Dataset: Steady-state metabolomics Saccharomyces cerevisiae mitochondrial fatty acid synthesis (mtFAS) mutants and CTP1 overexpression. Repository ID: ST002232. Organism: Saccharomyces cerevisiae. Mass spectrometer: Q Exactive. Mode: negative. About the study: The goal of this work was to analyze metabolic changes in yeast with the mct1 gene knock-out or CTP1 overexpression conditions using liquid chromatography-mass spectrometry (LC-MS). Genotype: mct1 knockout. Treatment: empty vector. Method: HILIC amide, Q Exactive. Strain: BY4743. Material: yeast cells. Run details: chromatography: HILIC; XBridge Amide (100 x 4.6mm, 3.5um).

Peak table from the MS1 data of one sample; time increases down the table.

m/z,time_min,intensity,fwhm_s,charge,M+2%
225.062,1.92,8.5e6,3,-,-
355.168,1.92,3.7e6,2,-,-
614.378,1.93,5.4e6,3,1,-
82.030,1.93,4.0e6,3,-,-
428.184,1.93,1.9e7,3,-,-
243.197,1.93,1.2e7,4,1,-
445.200,1.93,1.2e7,3,1,-
221.155,1.93,1.1e7,4,-,-
294.179,1.93,1.1e7,4,-,-
295.228,1.93,5.7e6,4,1,-
284.223,1.93,4.4e6,3,-,-
419.302,1.93,4.2e6,4,-,-
284.974,1.93,3.5e6,3,-,-
187.134,1.93,3.0e6,4,-,-
82.041,1.94,4.6e6,2,-,-
82.030,1.95,5.8e6,3,-,-
109.041,1.95,2.0e7,16,-,-
403.189,1.95,1.1e7,4,1,-
150.068,1.95,8.6e6,19,-,-
82.041,1.95,5.8e6,4,-,-
117.021,1.95,3.9e6,4,-,-
135.032,1.95,2.9e6,5,-,-
141.021,1.95,2.7e6,2,-,-
134.060,1.95,2.6e6,11,-,-
123.020,1.96,3.1e6,11,-,-
149.010,1.96,4.9e6,4,-,-
225.008,1.97,1.8e7,4,-,-
165.041,1.97,1.7e7,4,1,-
129.056,1.97,1.4e7,5,1,-
158.061,1.97,5.3e6,4,-,-
185.155,1.97,4.5e6,2,-,-
296.119,1.97,4.1e6,2,-,-
244.138,1.97,3.5e6,3,-,-
179.072,1.97,3.0e6,4,-,-
226.007,1.97,2.4e6,4,-,-
223.061,1.98,8.1e6,3,-,-
173.119,1.98,3.8e6,3,-,-
395.244,1.98,1.3e7,4,-,-
215.165,1.98,7.5e6,3,1,-
441.337,1.98,3.3e6,3,-,-
121.030,1.99,5.5e6,3,-,-
135.046,1.99,3.9e6,3,-,-
396.247,1.99,3.8e6,3,-,-
256.192,1.99,3.7e6,3,-,-
275.079,2.00,1.1e7,4,-,-
134.895,2.00,1.0e7,2,-,-
326.094,2.00,7.2e6,5,1,-
585.344,2.00,7.0e6,3,1,-
301.023,2.00,6.3e6,3,-,-
150.056,2.00,5.3e6,4,-,-
358.993,2.00,4.9e6,8,1,-
241.181,2.00,4.8e6,3,-,-
276.071,2.00,4.5e6,3,-,-
87.999,2.00,3.3e6,4,-,-
285.244,2.00,3.1e6,4,-,-
365.164,2.00,2.9e6,2,-,-
311.223,2.00,2.8e6,3,-,-
185.119,2.00,2.6e6,4,-,-
376.226,2.01,2.5e6,4,-,-
107.045,2.01,1.9e7,11,1,-
110.036,2.01,5.5e6,12,-,-
99.020,2.01,3.8e6,1,-,-
107.038,2.01,2.8e6,7,-,-
89.007,2.02,1.4e7,4,1,6
172.044,2.02,4.7e6,3,-,-
142.033,2.02,4.0e6,4,-,-
196.098,2.02,3.5e6,4,-,-
227.165,2.02,2.5e6,5,-,-
287.223,2.02,1.9e7,3,1,-
228.034,2.02,1.1e7,4,1,-
300.025,2.02,7.8e6,3,-,-
209.155,2.02,4.1e6,3,-,-
82.041,2.02,4.1e6,1,-,-
293.212,2.02,2.4e6,3,-,-
128.018,2.03,3.1e6,4,-,-
253.145,2.03,2.7e6,1,-,-
159.103,2.03,2.6e6,7,-,-
427.322,2.03,8.8e6,4,-,-
238.109,2.03,2.5e6,5,-,-
291.045,2.03,2.4e6,4,-,-
157.124,2.04,1.9e7,3,1,-
121.030,2.05,2.6e6,2,-,-
134.895,2.05,8.6e6,2,-,-
136.892,2.05,2.5e6,2,-,-
246.044,2.05,5.3e6,5,-,-
257.212,2.05,3.3e6,4,-,-
277.123,2.05,3.1e6,4,-,-
259.191,2.05,2.6e6,3,-,-
243.197,2.06,9.4e6,3,-,-
313.239,2.06,8.4e6,5,1,-
357.113,2.06,4.7e6,3,1,-
431.259,2.06,4.3e6,2,1,-
213.150,2.06,3.8e6,3,-,-
479.161,2.06,3.6e6,3,1,-
481.257,2.06,3.5e6,4,-,-
260.060,2.06,2.6e6,3,-,-
428.325,2.06,2.6e6,4,-,-
223.091,2.06,2.6e6,4,-,-
159.068,2.06,1.3e7,10,-,-
122.036,2.06,1.0e7,5,-,-
82.030,2.06,5.4e6,2,-,-
82.041,2.06,4.5e6,3,-,-
582.270,2.06,3.1e6,2,1,-
235.088,2.07,6.1e6,3,1,-
433.307,2.08,6.4e6,3,1,-
457.333,2.08,1.2e7,3,1,-
285.207,2.08,6.4e6,3,1,-
215.165,2.08,4.2e6,3,-,-
443.171,2.08,4.2e6,3,1,-
443.317,2.08,3.6e6,3,-,-
211.098,2.08,3.0e6,3,-,-
165.056,2.08,2.7e6,4,-,-
450.263,2.08,2.6e6,3,-,-
459.312,2.08,2.6e6,3,1,-
82.041,2.08,3.5e6,3,-,-
121.030,2.09,4.4e6,4,-,-
131.072,2.09,2.9e6,4,-,-
211.088,2.10,5.3e6,3,-,-
302.985,2.10,3.7e6,3,-,-
445.187,2.10,3.2e6,4,1,-
171.103,2.10,2.8e6,4,-,-
465.145,2.10,2.5e6,3,1,-
147.068,2.10,5.9e6,2,-,-
172.041,2.10,3.3e6,5,-,-
726.429,2.10,2.4e6,3,1,-
83.025,2.11,1.7e7,2,-,-
167.062,2.11,1.0e7,2,1,-
150.989,2.11,3.1e6,3,-,-
111.057,2.11,3.0e6,5,-,-
226.007,2.11,2.6e6,2,-,-
725.425,2.12,5.9e6,4,-,-
147.068,2.13,5.1e6,2,-,-
164.083,2.13,4.2e6,7,-,-
82.030,2.13,4.2e6,2,-,-
82.041,2.13,2.7e6,4,-,-
506.325,2.14,1.2e7,4,1,5
597.305,2.14,7.3e6,3,1,-
522.284,2.14,8.6e6,4,1,-
774.530,2.14,3.0e6,4,1,-
496.269,2.16,3.5e6,4,1,-
494.253,2.16,1.4e7,6,1,-
580.362,2.16,1.1e7,4,1,6
563.347,2.17,1.2e7,3,1,6
464.278,2.17,6.4e6,5,1,-
82.030,2.17,3.5e6,3,-,-
134.895,2.19,8.9e6,2,-,-
277.123,2.20,3.8e6,11,1,-
136.892,2.20,3.0e6,2,-,-
333.111,2.20,2.8e6,3,-,-
82.030,2.21,5.6e6,2,-,-
82.041,2.21,3.1e6,2,-,-
452.280,2.22,4.2e6,6,-,-
571.289,2.22,1.1e7,6,-,-
570.277,2.22,2.7e6,6,-,-
344.143,2.22,2.4e6,5,-,-
82.030,2.24,4.9e6,2,-,-
273.089,2.24,9.4e6,13,-,-
569.273,2.24,7.7e6,7,-,-
572.293,2.24,2.8e6,6,1,-
480.298,2.24,2.7e6,5,-,-
558.332,2.24,2.6e6,6,1,-
943.580,2.24,2.5e6,4,1,-
407.220,2.25,8.0e6,7,1,-
82.041,2.25,3.5e6,2,-,-
343.140,2.25,1.2e7,11,-,-
554.310,2.25,5.6e6,5,1,-
241.073,2.25,4.7e6,14,-,-
528.286,2.25,3.7e6,7,1,41
203.094,2.25,3.3e6,15,-,-
340.140,2.25,3.1e6,7,-,-
612.316,2.25,2.6e6,6,-,-
97.041,2.26,4.8e6,6,-,-
132.061,2.26,2.4e6,16,-,-
83.025,2.26,1.6e7,3,-,-
174.067,2.26,4.0e6,33,-,-
82.030,2.27,5.4e6,2,-,-
82.041,2.27,3.3e6,2,-,-
150.068,2.28,9.2e6,5,1,-
134.895,2.29,9.8e6,2,-,-
81.046,2.29,4.2e6,2,-,-
150.068,2.31,9.0e6,12,-,-
81.046,2.32,3.5e6,15,-,-
117.046,2.32,2.6e6,26,-,-
105.046,2.32,1.3e7,19,-,-
82.030,2.32,5.2e6,5,-,-
134.895,2.33,1.4e7,1,-,-
136.892,2.33,4.2e6,1,-,-
134.895,2.36,1.3e7,2,-,-
136.892,2.36,4.6e6,3,-,-
333.111,2.36,2.7e6,1,-,-
158.073,2.37,4.6e6,15,-,-
124.052,2.39,1.1e7,22,1,-
82.030,2.39,6.2e6,3,-,-
82.041,2.39,5.2e6,3,-,-
106.045,2.39,2.5e6,2,-,-
185.083,2.40,7.6e6,17,-,-
108.057,2.40,5.3e6,18,-,-
134.073,2.40,4.2e6,17,-,-
197.083,2.40,3.8e6,8,1,-
226.110,2.40,2.6e6,3,-,-
119.062,2.41,4.2e6,17,-,-
241.121,2.41,2.4e6,5,-,-
82.030,2.43,5.3e6,1,-,-
96.057,2.43,7.1e6,11,-,-
110.036,2.43,5.1e6,9,-,-
134.895,2.45,5.8e6,2,-,-
143.108,2.46,4.6e6,5,-,-
82.041,2.47,5.1e6,3,-,-
82.030,2.47,4.6e6,2,-,-
82.030,2.48,4.2e6,2,-,-
274.076,2.49,8.5e6,4,1,-
230.086,2.50,4.3e6,3,-,-
82.041,2.52,5.6e6,4,-,-
184.044,2.53,4.0e6,7,-,-
82.030,2.54,3.7e6,2,-,-
146.036,2.54,1.7e7,12,-,-
121.028,2.54,3.4e6,10,-,-
119.045,2.54,2.5e6,14,-,-
185.047,2.54,3.8e6,24,-,-
246.044,2.55,2.6e6,6,-,-
118.005,2.56,3.3e6,6,-,-
174.042,2.56,2.5e6,16,-,-
104.026,2.56,3.5e6,15,-,-
145.016,2.56,2.5e6,6,-,-
82.030,2.57,4.0e6,4,-,-
106.037,2.58,2.6e6,1,-,-
354.088,2.60,1.6e7,4,1,-
310.098,2.60,2.9e6,5,-,-
134.047,2.60,2.4e6,2,-,-
141.021,2.61,4.4e6,4,-,-
173.047,2.61,8.6e6,60,-,-
147.032,2.61,7.9e6,12,-,-
159.031,2.61,7.7e6,12,-,-
170.047,2.61,6.1e6,12,-,-
108.021,2.61,5.2e6,6,-,-
135.032,2.61,4.7e6,11,-,-
106.037,2.61,4.7e6,1,-,-
132.021,2.61,3.4e6,12,-,-
144.021,2.61,3.1e6,8,-,-
186.042,2.61,3.1e6,12,-,-
138.031,2.61,2.4e6,37,-,-
213.090,2.62,1.4e7,20,1,-
122.036,2.62,1.3e7,22,-,-
158.047,2.62,9.7e6,11,1,-
184.063,2.62,8.8e6,23,-,-
161.047,2.62,7.3e6,42,-,-
106.045,2.62,6.8e6,2,-,-
99.020,2.62,4.9e6,11,-,-
188.058,2.62,4.7e6,39,-,-
187.074,2.62,4.4e6,19,-,-
158.036,2.62,4.1e6,42,-,-
106.046,2.62,2.9e6,3,-,-
173.066,2.62,2.6e6,12,-,-
227.069,2.62,2.4e6,12,-,-
82.041,2.62,4.9e6,4,-,-
199.074,2.62,4.6e6,17,-,-
106.037,2.62,4.1e6,2,-,-
160.063,2.62,3.8e6,53,-,-
150.031,2.62,3.5e6,60,-,-
123.020,2.62,3.2e6,22,-,-
82.030,2.62,3.0e6,3,-,-
149.061,2.64,1.4e7,4,1,-
97.005,2.65,4.1e6,10,-,-
124.016,2.65,2.9e6,3,-,-
101.000,2.65,2.4e6,7,-,-
165.056,2.66,3.6e6,6,-,-
211.074,2.67,7.8e6,14,1,-
143.037,2.67,6.5e6,12,-,-
82.041,2.67,4.3e6,2,-,-
264.100,2.67,3.9e6,14,-,-
197.058,2.67,3.3e6,12,-,-
315.254,2.67,3.1e6,4,-,-
279.111,2.67,3.0e6,6,-,-
212.058,2.67,3.0e6,22,-,-
239.069,2.67,2.8e6,6,-,-
278.116,2.67,2.8e6,8,-,-
176.058,2.67,2.8e6,8,-,-
240.100,2.67,2.6e6,8,-,-
155.037,2.68,1.0e7,13,-,-
196.063,2.68,8.3e6,35,-,-
182.047,2.68,7.9e6,12,-,-
120.021,2.68,7.2e6,11,-,-
252.100,2.68,7.0e6,20,-,-
117.021,2.68,6.0e6,11,-,-
223.074,2.68,5.8e6,6,-,-
238.085,2.68,4.7e6,6,-,-
146.047,2.68,4.6e6,11,-,-
229.084,2.68,3.3e6,22,-,-
250.085,2.68,2.9e6,6,-,-
208.063,2.68,2.8e6,8,-,-
253.084,2.68,2.6e6,7,-,-
173.058,2.68,2.6e6,3,-,-
162.031,2.68,2.6e6,20,-,-
291.111,2.68,2.5e6,8,-,-
102.010,2.68,2.5e6,3,-,-
305.127,2.68,2.4e6,4,-,-
198.042,2.68,2.4e6,11,-,-
158.047,2.68,6.5e6,5,1,-
134.047,2.68,5.1e6,3,-,-
266.116,2.68,3.8e6,8,-,-
249.089,2.68,2.6e6,24,-,-
148.063,2.69,4.9e6,7,-,-
121.030,2.69,4.3e6,3,-,-
134.060,2.69,4.3e6,15,-,-
235.088,2.69,3.6e6,4,-,-
135.945,2.69,2.4e6,13,-,-
131.072,2.70,7.4e6,4,-,-
126.002,2.70,6.5e6,2,-,-
128.018,2.70,5.3e6,3,-,-
116.051,2.70,5.1e6,2,-,-
87.009,2.71,1.4e7,3,-,-
241.073,2.71,1.4e7,3,1,-
101.025,2.71,4.0e6,4,-,-
169.992,2.71,3.4e6,2,-,-
171.103,2.71,2.5e6,3,-,-
333.111,2.71,9.9e6,2,1,27
237.089,2.71,9.1e6,9,-,-
291.100,2.71,3.3e6,2,-,-
276.100,2.71,2.8e6,7,-,-
82.030,2.72,3.2e6,4,-,-
343.140,2.72,1.9e7,5,1,-
340.140,2.72,5.7e6,3,1,-
277.123,2.72,5.5e6,6,-,-
115.077,2.72,2.9e6,3,-,-
134.895,2.73,1.5e7,2,-,-
82.030,2.74,5.4e6,3,-,-
124.052,2.75,1.0e7,3,-,-
82.041,2.75,5.4e6,2,-,-
357.156,2.75,2.4e6,6,-,-
134.895,2.77,5.9e6,1,-,-
216.089,2.77,5.3e6,23,-,-
188.094,2.77,5.1e6,17,-,-
552.331,2.77,7.7e6,8,1,-
535.316,2.78,7.4e6,7,1,-
538.315,2.78,1.3e7,7,-,-
478.294,2.78,7.7e6,1,1,-
134.895,2.79,1.1e7,1,-,-
146.073,2.80,9.8e6,75,-,-
161.084,2.80,9.2e6,16,-,-
200.094,2.80,8.3e6,64,-,-
162.068,2.80,8.1e6,22,-,-
212.094,2.80,7.1e6,25,-,-
82.041,2.80,6.9e6,5,-,-
202.074,2.80,6.5e6,60,-,-
174.079,2.80,6.4e6,26,-,-
214.074,2.80,6.1e6,44,-,-
82.030,2.80,5.7e6,3,-,-
162.079,2.80,5.4e6,5,-,-
227.105,2.80,5.2e6,7,-,-
158.073,2.80,5.2e6,70,-,-
110.036,2.80,5.2e6,19,-,-
108.057,2.80,5.1e6,16,-,-
135.068,2.80,4.6e6,14,-,-
134.073,2.80,4.6e6,18,-,-
201.090,2.80,3.8e6,3,-,-
243.100,2.80,3.4e6,13,-,-
255.100,2.80,3.3e6,4,-,-
170.073,2.80,3.2e6,8,-,-
226.074,2.80,3.1e6,19,-,-
165.078,2.80,3.0e6,62,-,-
176.047,2.80,2.8e6,21,-,-
222.079,2.80,2.7e6,13,-,-
203.058,2.80,2.6e6,23,-,-
267.100,2.80,2.5e6,3,-,-
269.116,2.80,2.4e6,2,-,-
226.110,2.80,2.4e6,4,-,-
134.048,2.81,1.6e7,5,1,-
134.895,2.81,1.3e7,1,-,-
144.046,2.81,4.2e6,3,-,-
342.088,2.82,3.2e6,4,-,-
121.029,2.82,2.8e6,8,-,-
82.030,2.83,5.8e6,1,-,-
130.046,2.83,3.0e6,28,-,-
122.036,2.83,1.2e7,3,-,-
89.015,2.83,9.0e6,22,1,-
131.045,2.83,3.4e6,18,-,-
134.895,2.84,6.3e6,2,-,-
82.030,2.85,5.3e6,2,-,-
539.319,2.87,3.3e6,4,-,-
82.030,2.88,5.8e6,2,-,-
81.046,2.88,4.0e6,12,-,-
134.048,2.89,1.5e7,6,-,-
82.041,2.89,7.5e6,7,-,-
342.088,2.89,2.8e6,4,-,-
110.073,2.89,2.5e6,2,-,-
191.058,2.91,3.2e6,61,-,-
176.094,2.93,2.4e6,3,-,-
133.052,2.95,1.6e7,45,-,-
92.026,2.95,1.4e7,22,-,-
122.036,2.95,1.3e7,7,1,-
116.026,2.95,1.3e7,42,-,-
93.010,2.95,9.1e6,56,-,-
82.030,2.95,5.4e6,1,-,-
97.005,2.95,2.4e6,5,-,-
82.030,2.96,5.9e6,1,-,-
82.041,2.97,6.7e6,4,-,-
82.030,2.98,4.9e6,1,-,-
82.030,3.01,6.0e6,5,-,-
82.041,3.02,6.3e6,2,-,-
90.010,3.04,1.6e7,3,-,-
